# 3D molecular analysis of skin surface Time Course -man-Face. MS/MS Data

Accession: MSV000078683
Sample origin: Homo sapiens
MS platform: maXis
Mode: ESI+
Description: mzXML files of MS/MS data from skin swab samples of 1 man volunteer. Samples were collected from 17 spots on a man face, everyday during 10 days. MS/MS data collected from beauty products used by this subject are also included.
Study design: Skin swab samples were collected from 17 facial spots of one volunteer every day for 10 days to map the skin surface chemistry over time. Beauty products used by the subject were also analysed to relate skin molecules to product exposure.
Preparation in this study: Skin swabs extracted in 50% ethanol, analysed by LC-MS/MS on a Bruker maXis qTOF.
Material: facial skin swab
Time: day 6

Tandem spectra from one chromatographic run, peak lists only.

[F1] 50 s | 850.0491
m [15-50%] | 164.958, 269.104, 270.339, 340.924, 359.957, 391.925, 471.966, 523.970, 528.773, 545.089, 563.948, 723.395, 733.100, 746.178, 756.007
s [50-100%] | 675.982, 807.989, 850.047

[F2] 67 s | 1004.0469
m [15-50%] | 450.983, 474.763, 519.365, 650.713, 703.841, 750.746, 771.578, 777.905, 816.661, 829.933, 835.199, 839.692, 869.867, 928.557, 945.001, 945.053, 949.102
s [50-100%] | 944.012

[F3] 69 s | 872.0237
w [0-15%] | 215.254, 613.562
m [15-50%] | 155.005, 280.989, 420.812, 501.862, 753.743, 759.990
s [50-100%] | 872.036

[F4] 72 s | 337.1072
w [0-15%] | 318.204
m [15-50%] | 147.059, 182.080, 192.034, 195.135, 262.020, 277.219, 279.134, 280.232, 281.183, 286.710, 309.173, 313.197
s [50-100%] | 337.106

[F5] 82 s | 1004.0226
w [0-15%] | 677.966, 848.851
m [15-50%] | 164.028, 487.269, 584.339, 621.887, 638.741, 688.402, 713.036, 821.434, 854.956, 921.987, 944.159, 944.993, 946.025, 960.947, 978.766
s [50-100%] | 943.983

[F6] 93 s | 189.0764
m [15-50%] | 99.026, 105.944, 142.060, 143.070, 146.062, 167.977, 170.120, 187.091
s [50-100%] | 118.065

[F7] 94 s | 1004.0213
w [0-15%] | 297.156, 721.180, 836.050, 938.816
m [15-50%] | 283.195, 327.232, 437.972, 578.379, 671.386, 759.935, 807.479, 821.138, 906.438, 944.978, 945.963, 972.190, 987.197
s [50-100%] | 943.990

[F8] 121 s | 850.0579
m [15-50%] | 78.913, 135.980, 201.040, 359.953, 392.986, 551.436, 592.314, 606.248, 654.323, 664.580, 705.964, 706.647, 716.447, 814.643
s [50-100%] | 412.136, 807.999, 848.051, 850.056

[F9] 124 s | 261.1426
w [0-15%] | 117.071, 120.084, 181.050, 186.163, 194.188, 199.114, 200.113, 217.083, 234.062, 241.210, 243.125, 245.128, 259.091
m [15-50%] | 130.050, 132.103, 198.114, 244.119
s [50-100%] | 261.140

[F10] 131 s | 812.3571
s [50-100%] | 164.041, 193.111, 201.105, 239.110, 240.118, 508.254, 509.057, 530.166, 554.240, 727.625, 732.513, 739.755, 747.902, 766.110, 771.330, 775.093, 791.615, 810.021

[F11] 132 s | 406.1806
m [15-50%] | 138.089, 183.114, 184.119, 193.100, 199.106, 227.177, 258.108, 288.198, 324.172, 371.183, 379.155, 379.655, 381.184, 388.175, 389.184, 399.702, 400.821
s [50-100%] | 301.132

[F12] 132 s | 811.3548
m [15-50%] | 111.079, 176.080, 267.108, 281.129, 295.152, 355.174, 437.772, 506.859, 509.232, 520.159, 616.865, 657.948, 716.139, 741.255, 792.354, 807.344
s [50-100%] | 110.073, 811.359

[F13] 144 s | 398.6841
m [15-50%] | 110.035, 154.060, 188.072, 209.028, 232.102, 233.076, 284.127, 326.807, 370.864, 375.228, 377.710, 379.170, 383.044, 387.694, 387.952, 388.211
s [50-100%] | 382.685, 387.198

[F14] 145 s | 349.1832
m [15-50%] | 96.060, 155.062, 164.919, 182.080, 185.077, 199.136, 235.101, 259.103, 277.083, 289.141, 291.131, 302.826, 309.688, 325.161, 328.158
s [50-100%] | 258.140, 322.861, 349.184

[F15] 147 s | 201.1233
m [15-50%] | 95.089, 99.030, 106.989, 112.118, 123.079, 141.089, 141.110, 157.103, 181.122, 184.070, 184.102
s [50-100%] | 140.109, 158.118

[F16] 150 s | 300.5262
m [15-50%] | 115.894, 143.119, 184.887, 209.091, 220.215, 235.160, 267.123, 272.178, 276.255, 281.139, 285.178, 298.245
s [50-100%] | 137.062, 157.138, 186.979, 204.202, 257.247, 259.065

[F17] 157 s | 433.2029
m [15-50%] | 115.090, 136.075, 201.057, 221.128, 222.097, 243.137, 267.142, 269.192, 300.150, 334.731, 351.145, 380.209, 390.894, 405.464, 408.488, 414.244, 422.234
s [50-100%] | 433.208

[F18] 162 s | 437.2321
m [15-50%] | 110.066, 229.125, 252.122, 261.177, 264.028, 297.674, 342.255, 361.916, 382.226, 416.958, 425.721, 427.205, 430.725, 431.655, 434.999, 435.221, 435.256
s [50-100%] | 437.236

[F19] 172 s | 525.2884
m [15-50%] | 115.049, 169.043, 244.103, 246.057, 247.144, 247.924, 251.150, 269.045, 329.049, 465.932, 465.996, 480.823, 492.065, 500.013, 500.476, 516.565, 522.526
s [50-100%] | 525.291

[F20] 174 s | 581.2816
m [15-50%] | 199.075, 219.117, 227.075, 249.107, 268.174, 278.861, 433.908, 513.111, 526.286, 550.890
s [50-100%] | 149.023, 238.065, 286.146, 488.264, 528.897, 539.296, 566.294, 581.285

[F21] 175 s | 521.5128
m [15-50%] | 164.963, 182.061, 213.015, 213.140, 219.047, 253.087, 507.493, 519.289
s [50-100%] | 307.121, 330.954, 403.679, 431.688, 448.725, 467.291, 480.471, 495.767, 519.302, 519.791

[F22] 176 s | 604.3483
s [50-100%] | 209.042, 231.103, 243.137, 261.048, 291.175, 294.134, 340.182, 365.130, 407.141, 426.995, 474.304, 532.294, 587.895, 588.310, 589.242, 595.506, 600.982, 602.720

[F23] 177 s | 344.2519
m [15-50%] | 129.088, 149.079, 186.174, 213.159, 215.164, 225.103, 226.024, 231.169, 241.062, 278.131, 284.154, 298.939, 312.187, 317.668, 329.190, 335.219, 342.281
s [50-100%] | 185.165

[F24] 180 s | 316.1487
w [0-15%] | 93.027, 105.030, 115.054, 123.042, 182.069, 214.965, 217.098, 229.050, 230.105, 233.080, 255.117, 280.129, 289.148, 304.193
m [15-50%] | 119.089, 132.083, 153.054
s [50-100%] | 316.148

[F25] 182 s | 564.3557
s [50-100%] | 136.071, 140.081, 309.205, 321.122, 414.212, 421.702, 495.258, 508.047, 511.471, 537.878, 544.992, 547.347, 549.153, 551.553, 556.820, 562.026, 562.307, 562.649

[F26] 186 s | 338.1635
w [0-15%] | 250.100
m [15-50%] | 105.034, 136.063, 177.103, 203.852, 223.092, 223.148, 237.279, 241.111, 243.093, 295.217, 307.157, 320.159, 333.148, 335.193, 336.148, 336.196
s [50-100%] | 338.163

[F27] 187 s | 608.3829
m [15-50%] | 113.053, 177.122, 450.894, 497.728, 544.457, 570.779, 575.510, 590.823
s [50-100%] | 494.257, 591.360, 601.333, 604.696, 605.494, 605.665, 606.332, 606.518, 606.601, 608.379

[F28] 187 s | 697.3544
w [0-15%] | 120.079, 160.068, 199.145, 271.135, 279.124, 304.123, 432.962, 494.195, 559.546, 601.670, 604.622, 622.627, 648.602, 693.691, 693.854, 694.158, 695.355
s [50-100%] | 697.360

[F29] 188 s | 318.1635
m [15-50%] | 107.047, 121.039, 129.104, 159.063, 160.131, 241.071, 252.220, 253.299, 261.039, 270.215, 271.843, 272.093, 273.062, 273.177, 281.159, 296.083, 316.151
s [50-100%] | 318.163

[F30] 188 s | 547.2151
m [15-50%] | 105.073, 179.122, 309.064, 349.067, 349.167, 367.228, 380.093, 381.771, 496.964, 527.003, 527.273, 528.009, 531.586, 544.288, 544.322, 544.796, 545.284
s [50-100%] | 547.213

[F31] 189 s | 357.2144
m [15-50%] | 136.005, 137.052, 148.989, 241.073, 241.807, 251.146, 253.150, 258.137, 276.791, 313.880, 321.207, 349.181, 349.681, 355.237
s [50-100%] | 199.180, 227.177, 250.158, 357.220

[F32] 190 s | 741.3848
m [15-50%] | 116.072, 143.115, 205.084, 294.202, 400.231, 469.332, 503.124, 579.806, 664.708, 678.117, 737.374, 737.714, 738.073, 738.185, 739.088
s [50-100%] | 669.633, 728.172, 741.393

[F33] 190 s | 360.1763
w [0-15%] | 159.110, 211.070, 245.190, 303.041
m [15-50%] | 99.060, 137.057, 140.905, 170.032, 188.099, 200.178, 248.024, 288.147, 295.220, 344.169, 357.712
s [50-100%] | 199.180, 227.176, 360.177

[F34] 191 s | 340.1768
w [0-15%] | 122.081, 136.068, 156.070, 189.042, 196.070, 211.090, 239.125, 241.069, 280.159, 281.113, 300.124, 307.115, 308.156, 338.107, 338.161, 338.334, 338.662
s [50-100%] | 340.178

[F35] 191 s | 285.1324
w [0-15%] | 95.085, 100.934, 150.072, 153.125, 167.145, 178.098, 221.104, 227.126, 237.184, 249.855, 261.132, 262.046, 265.142, 270.212, 271.030, 275.145, 283.179
s [50-100%] | 285.131

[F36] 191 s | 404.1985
w [0-15%] | 131.988, 164.986, 187.123, 189.086, 263.143, 273.151, 310.185, 367.049
m [15-50%] | 104.054, 120.040, 146.974, 159.083, 186.114, 187.052, 223.136, 359.221
s [50-100%] | 185.117, 404.195

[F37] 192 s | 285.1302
w [0-15%] | 110.071, 115.081, 174.107, 224.086, 226.053, 241.062, 242.074, 243.066, 243.230, 258.121, 262.249, 268.252, 283.107, 283.140
m [15-50%] | 181.053, 223.133, 225.112
s [50-100%] | 285.131

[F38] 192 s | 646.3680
m [15-50%] | 208.108, 245.071, 420.991, 451.245, 475.740, 488.746, 556.528, 567.546, 580.948, 590.610, 592.053, 600.811, 606.930, 643.357, 644.094, 644.343, 644.716
s [50-100%] | 646.370

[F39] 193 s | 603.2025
w [0-15%] | 133.062, 164.039, 193.078, 265.988, 334.319, 379.174, 426.124, 491.761, 517.240, 543.307, 572.055, 593.943, 600.987
m [15-50%] | 188.075, 599.992, 600.332, 600.520
s [50-100%] | 603.207

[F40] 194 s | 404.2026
w [0-15%] | 167.073, 186.025, 204.003, 267.132, 268.132, 280.126, 310.105, 327.109, 341.207, 358.154, 381.215
m [15-50%] | 211.073, 315.367, 349.875, 360.221, 377.455, 395.238
s [50-100%] | 404.203

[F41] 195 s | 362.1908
w [0-15%] | 99.089, 102.067, 107.057, 115.058, 160.996, 179.802, 181.123, 204.020, 210.108, 213.131, 269.055, 303.175, 326.235, 335.011, 351.205, 359.693
m [15-50%] | 360.171
s [50-100%] | 362.188

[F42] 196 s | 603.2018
m [15-50%] | 146.054, 176.125, 184.073, 375.015, 380.159, 394.210, 413.240, 440.153, 481.003, 521.031, 523.273, 523.400, 551.315, 551.787, 555.304, 567.309, 599.666
s [50-100%] | 603.197

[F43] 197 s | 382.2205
s [50-100%] | 133.090, 162.853, 166.097, 173.126, 211.056, 222.139, 226.158, 271.243, 274.146, 285.182, 293.176, 313.200, 324.179, 349.175, 363.337, 367.179, 371.231, 377.204

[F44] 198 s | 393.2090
s [50-100%] | 122.088, 150.028, 171.071, 211.094, 219.120, 223.104, 227.195, 235.178, 274.145, 285.962, 286.720, 307.953, 312.690, 321.140, 331.001, 340.112, 341.380, 391.188

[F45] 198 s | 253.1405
m [15-50%] | 109.100, 111.117, 129.088, 135.076, 147.032, 149.132, 153.127, 172.148, 175.077, 181.160, 215.088, 217.198, 219.205, 233.080, 236.128, 251.040, 251.161
s [50-100%] | 253.140

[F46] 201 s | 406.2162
w [0-15%] | 152.898, 194.120, 197.109, 210.120, 217.066, 221.866, 272.070, 288.238, 338.162, 344.339, 357.680, 360.875, 364.187, 395.238, 403.863, 404.694
m [15-50%] | 404.205
s [50-100%] | 406.215

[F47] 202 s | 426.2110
m [15-50%] | 109.989, 155.064, 177.119, 219.117, 227.132, 241.062, 242.142, 253.147, 265.148, 270.798, 283.846, 297.101, 311.192, 316.279, 400.494, 413.118, 424.229
s [50-100%] | 426.215

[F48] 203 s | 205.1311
m [15-50%] | 111.081, 139.075, 144.036, 149.103, 178.119, 190.053, 198.127
s [50-100%] | 205.128

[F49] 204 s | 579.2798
m [15-50%] | 184.073, 225.121, 340.185, 410.203, 490.045, 530.715, 541.610, 570.794, 576.351, 577.633, 577.728
s [50-100%] | 393.212, 534.082, 545.281, 545.783, 559.034, 567.843, 572.311

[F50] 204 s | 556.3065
m [15-50%] | 120.077, 230.117, 250.907, 275.148, 303.038, 415.221, 534.286, 544.764, 545.318, 556.308
s [50-100%] | 227.186, 272.152, 283.155, 331.172, 393.213, 393.709, 477.251, 545.805

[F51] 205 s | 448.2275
m [15-50%] | 120.077, 123.117, 140.846, 199.123, 274.145, 293.067, 304.016, 307.157, 323.230, 328.959, 387.254, 398.231, 408.886, 409.268, 437.227, 445.231, 445.711
s [50-100%] | 448.229

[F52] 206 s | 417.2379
m [15-50%] | 151.068, 152.019, 159.085, 170.060, 193.067, 221.048, 221.146, 244.106, 261.129, 267.194, 286.153, 359.236, 363.982, 379.174, 381.095, 403.215, 414.212
s [50-100%] | 415.212

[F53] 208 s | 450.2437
w [0-15%] | 109.068, 129.036, 233.073, 233.168, 267.158, 281.146, 364.719, 413.285, 415.882, 429.875, 430.231, 435.209, 439.254, 447.244, 448.216, 448.266
m [15-50%] | 448.716
s [50-100%] | 450.243

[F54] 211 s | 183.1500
w [0-15%] | 156.914
m [15-50%] | 91.114, 97.967, 125.991, 145.072, 145.103, 167.143, 170.060
s [50-100%] | 141.960, 156.139, 183.148

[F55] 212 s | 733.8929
m [15-50%] | 105.067, 110.070, 123.051, 149.901, 336.160, 344.195, 383.192, 652.527, 661.378, 708.283, 720.866, 724.879, 727.759, 730.597, 731.854, 732.088, 732.369
s [50-100%] | 733.893

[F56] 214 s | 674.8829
m [15-50%] | 209.057, 287.145, 349.190, 375.202, 551.306, 592.591, 594.637, 630.169, 672.975, 674.887
s [50-100%] | 373.406, 404.739, 526.296, 618.542, 644.938, 666.366, 666.860, 670.916

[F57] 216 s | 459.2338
w [0-15%] | 129.007, 185.916, 195.130, 265.135, 281.143, 346.651, 348.168, 382.188, 403.243, 414.013, 429.764, 438.239, 441.256, 449.202, 456.014, 456.882, 457.234
s [50-100%] | 459.238

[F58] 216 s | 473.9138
w [0-15%] | 131.070, 204.080, 293.820, 296.155, 339.224, 372.864, 391.095, 393.205, 459.519, 461.868, 468.479, 471.329, 471.573, 471.908, 472.248
m [15-50%] | 223.776, 452.248
s [50-100%] | 473.915

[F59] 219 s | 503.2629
m [15-50%] | 113.058, 202.105, 225.154, 242.132, 254.142, 292.164, 331.189, 349.175, 416.897, 479.253, 481.255, 485.987, 495.931, 501.241, 501.249, 501.280, 501.586
s [50-100%] | 503.268

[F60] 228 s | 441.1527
m [15-50%] | 141.054, 145.103, 159.113, 166.094, 198.144, 241.928, 255.121, 277.063, 312.102, 340.138, 351.172, 354.945, 393.290, 438.497, 439.051, 439.206
s [50-100%] | 439.243, 441.146

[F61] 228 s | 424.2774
m [15-50%] | 110.073, 111.054, 123.042, 133.062, 137.061, 156.077, 194.022, 201.094, 259.985, 287.188, 297.238, 305.162, 367.156, 391.212, 421.224, 421.257, 422.291
s [50-100%] | 424.278

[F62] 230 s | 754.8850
s [50-100%] | 286.908, 314.152, 332.208, 365.149, 407.213, 479.694, 495.156, 529.116, 563.088, 661.833, 692.345, 700.028, 711.055, 736.985, 744.753, 745.905, 748.370, 753.092

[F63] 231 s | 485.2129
m [15-50%] | 133.978, 227.162, 270.140, 282.125, 319.163, 329.146, 413.232, 424.273, 432.921, 439.230, 458.240, 471.257, 474.559, 482.256, 482.759, 483.240, 483.572
s [50-100%] | 485.209

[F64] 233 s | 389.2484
m [15-50%] | 133.099, 159.118, 201.122, 248.843, 253.087, 259.123, 305.917, 313.218, 321.161, 327.171, 332.208, 345.204, 373.125, 373.172, 387.182, 387.219, 387.313
s [50-100%] | 389.250

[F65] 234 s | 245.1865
m [15-50%] | 109.096, 135.053, 153.093, 156.172, 176.035, 180.949, 184.167, 185.068, 199.095, 209.080, 209.157, 224.116, 232.151, 232.190, 233.092, 243.075, 243.159
s [50-100%] | 245.187

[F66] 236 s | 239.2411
w [0-15%] | 219.159
m [15-50%] | 109.987, 135.111, 149.091, 171.022, 172.985, 181.045, 195.130, 201.170, 207.775, 210.181, 219.050, 237.145, 237.184
s [50-100%] | 237.113

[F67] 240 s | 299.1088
w [0-15%] | 123.068, 137.134, 237.074, 237.095, 240.044, 241.067, 241.238, 245.221, 247.141, 252.129, 269.074, 275.125, 278.147, 291.930, 296.220, 297.238
m [15-50%] | 257.246
s [50-100%] | 299.109

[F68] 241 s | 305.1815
m [15-50%] | 137.063, 159.120, 184.073, 185.127, 192.078, 204.142, 221.113, 223.113, 238.148, 244.171, 244.996, 247.152, 263.049, 280.229, 297.139, 305.180
s [50-100%] | 245.152, 246.159

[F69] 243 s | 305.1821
w [0-15%] | 127.052, 137.880, 155.141, 220.043, 244.190, 249.176, 276.712, 283.155, 285.108, 287.290
m [15-50%] | 164.100, 223.758, 242.098, 246.157, 271.158, 288.225, 305.184
s [50-100%] | 245.150

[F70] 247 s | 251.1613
w [0-15%] | 103.932, 150.067, 164.927, 179.815, 185.041, 191.103, 194.994, 203.256, 214.120, 216.020, 217.089, 218.140, 233.148, 235.209, 241.044, 246.913
m [15-50%] | 249.147
s [50-100%] | 251.163

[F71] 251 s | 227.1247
w [0-15%] | 107.060, 111.035, 123.115, 124.164, 126.965, 135.118, 159.133, 181.093, 198.094, 201.003, 208.171, 211.174, 215.918, 222.053, 225.106
s [50-100%] | 227.125

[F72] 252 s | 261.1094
m [15-50%] | 187.137, 203.100
s [50-100%] | 87.029, 90.110, 155.154, 156.075, 159.860, 185.870, 198.186, 202.063, 259.136, 259.200

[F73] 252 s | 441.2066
w [0-15%] | 138.047, 149.059, 157.093, 191.031, 197.075, 197.120, 266.144, 278.174, 281.126, 333.167, 345.237, 403.383
m [15-50%] | 111.077, 320.160, 325.215, 399.177, 400.267
s [50-100%] | 441.208

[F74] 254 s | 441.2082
w [0-15%] | 133.097, 177.175, 223.095, 246.100, 270.215, 295.200, 305.138, 347.055, 349.942, 367.171, 374.183, 393.191, 417.219, 439.206, 439.265
m [15-50%] | 145.108, 331.889
s [50-100%] | 441.208
